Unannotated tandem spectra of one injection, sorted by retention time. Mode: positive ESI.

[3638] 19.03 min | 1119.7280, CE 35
# Peak m/z	Abund
589.2961	59
811.3218	30
999.2781	94
1057.1600	53
1101.8918	100

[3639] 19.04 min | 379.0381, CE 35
# Peak m/z	Abund
310.1477	41
311.1046	100

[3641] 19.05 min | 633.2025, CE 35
# Peak m/z	Abund
291.0704	17
308.3772	8
308.9824	32
453.1786	3
471.0280	100

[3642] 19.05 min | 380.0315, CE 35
# Peak m/z	Abund
311.9821	100

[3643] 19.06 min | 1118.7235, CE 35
# Peak m/z	Abund
599.4971	14
602.4095	63
610.2341	19
786.6603	49
907.0031	30
962.7975	42
968.6127	57
1077.2119	100
1100.1870	27

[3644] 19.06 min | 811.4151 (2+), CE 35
# Peak m/z	Abund
666.1663	16
679.9330	25
680.6077	33
722.6155	15
736.2855	41
737.0129	100
788.2360	18
801.8903	7
1164.5328	14
1165.5359	14

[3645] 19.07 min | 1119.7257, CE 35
# Peak m/z	Abund
349.0979	14
776.0433	35
834.4451	18
973.8182	49
1079.3301	100
1104.9583	18

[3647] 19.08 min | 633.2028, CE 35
# Peak m/z	Abund
291.0726	21
309.0703	44
452.9755	5
470.9608	100

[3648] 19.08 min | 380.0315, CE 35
# Peak m/z	Abund
311.9532	100

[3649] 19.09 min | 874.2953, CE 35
# Peak m/z	Abund
590.4213	43
623.2293	41
632.9973	88
638.5954	81
743.8569	45
776.9385	58
795.0229	100
799.5443	66
834.6937	67
836.4147	58

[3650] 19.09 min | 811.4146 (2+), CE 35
# Peak m/z	Abund
666.1408	12
680.1833	46
681.0209	13
722.7132	13
736.6799	100
737.3922	23
788.3923	15
793.4507	10
1164.4546	12
1165.5381	15

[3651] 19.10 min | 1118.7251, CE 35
# Peak m/z	Abund
489.3255	26
578.3168	90
839.4800	100
981.1768	17
1075.0684	62

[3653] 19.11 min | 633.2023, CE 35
# Peak m/z	Abund
291.0687	19
309.1061	30
453.1343	6
470.9501	100

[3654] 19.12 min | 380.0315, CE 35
# Peak m/z	Abund
311.9679	100

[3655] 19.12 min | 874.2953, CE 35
# Peak m/z	Abund
555.6802	46
561.2073	49
699.3354	62
719.2973	50
729.7964	52
731.4134	53
735.6646	68
800.4246	100
843.5283	89
855.6091	96

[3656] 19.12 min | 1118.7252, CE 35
# Peak m/z	Abund
501.4130	100
622.5757	70
680.5650	40

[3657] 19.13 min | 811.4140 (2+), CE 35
# Peak m/z	Abund
665.8173	7
666.4693	9
680.1029	50
681.0093	10
722.6530	11
736.6217	100
737.3754	15
788.1014	17
1164.5802	15
1165.5889	12

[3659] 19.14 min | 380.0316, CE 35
# Peak m/z	Abund
311.9708	100

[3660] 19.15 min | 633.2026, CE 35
# Peak m/z	Abund
291.1227	26
308.9365	53
409.0707	3
453.1060	11
470.9832	100

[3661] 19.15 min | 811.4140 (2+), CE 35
# Peak m/z	Abund
666.2346	13
679.7736	18
680.4380	45
722.9674	9
736.6641	100
737.4804	31
788.2569	17
793.5749	9
1164.5896	11
1165.5803	16

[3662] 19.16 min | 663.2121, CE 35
# Peak m/z	Abund
261.2061	3
321.1183	46
339.2083	96
482.8950	3
500.8566	100

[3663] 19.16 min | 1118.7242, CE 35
# Peak m/z	Abund
429.3492	20
483.6943	27
867.2065	56
1021.0795	82
1054.7075	20
1066.2963	42
1077.9467	100
1100.1221	77

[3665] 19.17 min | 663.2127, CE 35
# Peak m/z	Abund
261.1063	3
321.0493	33
338.9854	100
500.9915	79

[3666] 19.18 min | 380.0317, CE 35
# Peak m/z	Abund
311.9147	100

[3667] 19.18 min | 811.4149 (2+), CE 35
# Peak m/z	Abund
666.4623	10
680.1338	48
680.8962	12
722.7359	12
736.7021	100
737.5432	18
788.2336	16
1164.5437	11
1165.5691	16
1222.5946	7

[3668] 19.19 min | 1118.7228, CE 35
# Peak m/z	Abund
955.8735	100

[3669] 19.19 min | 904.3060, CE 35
# Peak m/z	Abund
450.5180	79
479.4898	48
509.2342	59
662.6836	67
718.6981	99
750.0715	82
785.7589	44
825.4909	78
836.5045	100
887.7783	40

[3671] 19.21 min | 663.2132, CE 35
# Peak m/z	Abund
261.1432	4
321.1103	25
339.0035	100
500.9415	80

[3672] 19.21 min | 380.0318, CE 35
# Peak m/z	Abund
311.9119	100

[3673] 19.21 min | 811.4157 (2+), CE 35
# Peak m/z	Abund
666.5748	12
680.1907	46
680.9603	13
722.7838	13
736.3262	25
736.9921	100
788.6100	17
1066.5276	8
1164.5425	10
1165.5175	16

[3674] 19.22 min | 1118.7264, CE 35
# Peak m/z	Abund
761.8737	21
823.6094	26
853.0350	77
854.2351	15
971.5527	19
1080.6512	100
1101.0027	41

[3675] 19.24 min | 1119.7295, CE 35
# Peak m/z	Abund
737.0121	55
887.9628	74
925.0421	39
951.1141	84
1092.7699	20
1101.0798	100

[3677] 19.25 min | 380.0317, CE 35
# Peak m/z	Abund
311.9741	100

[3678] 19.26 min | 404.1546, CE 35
# Peak m/z	Abund
185.9720	30
207.1389	45
247.1161	48
339.1026	42
343.2390	27
344.3255	15
360.2819	17
376.2097	13
385.9940	100
389.0869	19

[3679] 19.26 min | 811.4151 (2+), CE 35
# Peak m/z	Abund
666.4214	14
680.1019	66
681.0782	12
722.6556	10
727.9973	8
736.2710	54
736.9660	100
788.2050	21
1164.5011	16
1165.5609	16

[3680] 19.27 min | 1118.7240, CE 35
# Peak m/z	Abund
491.0281	47
528.3608	28
566.4440	52
666.3108	31
956.1172	63
988.8029	100

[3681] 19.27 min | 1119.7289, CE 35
# Peak m/z	Abund
722.3040	52
772.1314	25
784.4554	67
817.7803	36
850.8323	64
893.6204	79
918.1173	66
957.5031	100
1009.6920	56
1095.5796	49

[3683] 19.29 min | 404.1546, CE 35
# Peak m/z	Abund
212.0090	34
274.7633	36
315.2479	31
322.8137	79
338.0665	38
362.1845	36
373.2545	93
384.2520	33
386.3424	100
396.4898	75

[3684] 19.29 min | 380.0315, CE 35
# Peak m/z	Abund
311.9375	100

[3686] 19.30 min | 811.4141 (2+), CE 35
# Peak m/z	Abund
666.4406	11
680.1652	47
680.9669	14
722.7742	12
736.7624	100
737.4560	31
788.3206	21
1066.4506	8
1164.5360	10
1165.5383	16

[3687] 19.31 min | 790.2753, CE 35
# Peak m/z	Abund
483.1589	40
526.9551	21
627.3284	43
659.0105	91
703.4373	30
707.9911	20
751.7470	100
763.1974	49
763.7977	60
771.8931	38

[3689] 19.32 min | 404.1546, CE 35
# Peak m/z	Abund
159.0125	36
224.9477	65
319.2628	30
331.1079	22
345.8751	14
372.2647	16
375.1086	37
386.3224	100
387.3683	98
390.2304	17

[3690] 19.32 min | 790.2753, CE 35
# Peak m/z	Abund
482.0441	69
547.4258	71
570.9278	36
583.9730	58
675.0779	25
715.4766	40
736.0139	34
755.4457	43
764.5013	37
772.3550	100

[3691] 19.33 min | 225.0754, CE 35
# Peak m/z	Abund
207.2244	100

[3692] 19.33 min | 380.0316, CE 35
# Peak m/z	Abund
311.9470	100

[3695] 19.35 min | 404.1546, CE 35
# Peak m/z	Abund
207.1501	29
225.1673	100
234.1656	11
237.1147	14
241.9391	10
300.3533	18
307.7953	14
314.3521	26
365.3805	13
386.9797	25

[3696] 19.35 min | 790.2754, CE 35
# Peak m/z	Abund
327.3370	100
569.5291	40
596.6967	53
627.6496	84
659.6537	94
689.6769	57
716.0751	77
731.2161	66
772.0992	44
773.1832	59

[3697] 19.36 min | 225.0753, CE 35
# Peak m/z	Abund
207.1044	100

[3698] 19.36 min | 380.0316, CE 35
# Peak m/z	Abund
311.9084	100

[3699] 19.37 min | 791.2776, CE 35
# Peak m/z	Abund
540.4154	34
592.5549	42
601.3128	44
604.3488	43
629.3091	37
685.3920	42
690.7209	47
693.6772	74
709.6762	100
773.5296	46

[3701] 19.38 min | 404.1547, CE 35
# Peak m/z	Abund
174.9984	21
201.2368	38
207.2295	15
225.0474	83
329.3114	28
341.0924	15
385.8666	100
386.8030	42
387.4661	24
388.8932	18

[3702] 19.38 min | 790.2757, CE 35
# Peak m/z	Abund
251.2445	51
371.1073	40
504.2451	44
505.1556	49
539.7602	37
558.5032	62
628.0539	100
706.2325	47
708.9765	60
773.3087	52

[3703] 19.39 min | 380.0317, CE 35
# Peak m/z	Abund
311.9431	100

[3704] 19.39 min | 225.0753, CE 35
# Peak m/z	Abund
207.0661	100

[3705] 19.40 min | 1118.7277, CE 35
# Peak m/z	Abund
759.1039	100

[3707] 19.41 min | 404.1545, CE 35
# Peak m/z	Abund
145.1451	22
195.1701	34
207.2549	23
225.2457	39
243.0738	28
331.9086	100
355.9135	38
372.4521	30
386.4117	35
389.0983	58

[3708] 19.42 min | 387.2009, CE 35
# Peak m/z	Abund
149.1903	11
161.1612	4
163.0528	4
189.1731	7
207.1652	100
225.0725	24
367.8931	9
368.9197	37

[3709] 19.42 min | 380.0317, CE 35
# Peak m/z	Abund
311.9395	100

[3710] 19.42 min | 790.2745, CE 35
# Peak m/z	Abund
402.9613	22
471.4246	21
514.8383	27
530.9197	23
628.0723	100
634.0566	17
701.6438	19
724.7220	24
758.5035	34
771.9241	18

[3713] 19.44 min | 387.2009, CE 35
# Peak m/z	Abund
149.1847	9
161.1020	4
162.9984	4
189.1646	9
207.1670	100
224.2809	10
225.0599	25
368.1826	11
369.0806	21

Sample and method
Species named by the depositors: Brassica oleracea var. capitata
Instrument: LTQ-FT (Thermo Fisher Scientific)
Sample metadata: tissue: leaf; organism: Brassica oleracea var. capitata; cultivar: K7-705
Title: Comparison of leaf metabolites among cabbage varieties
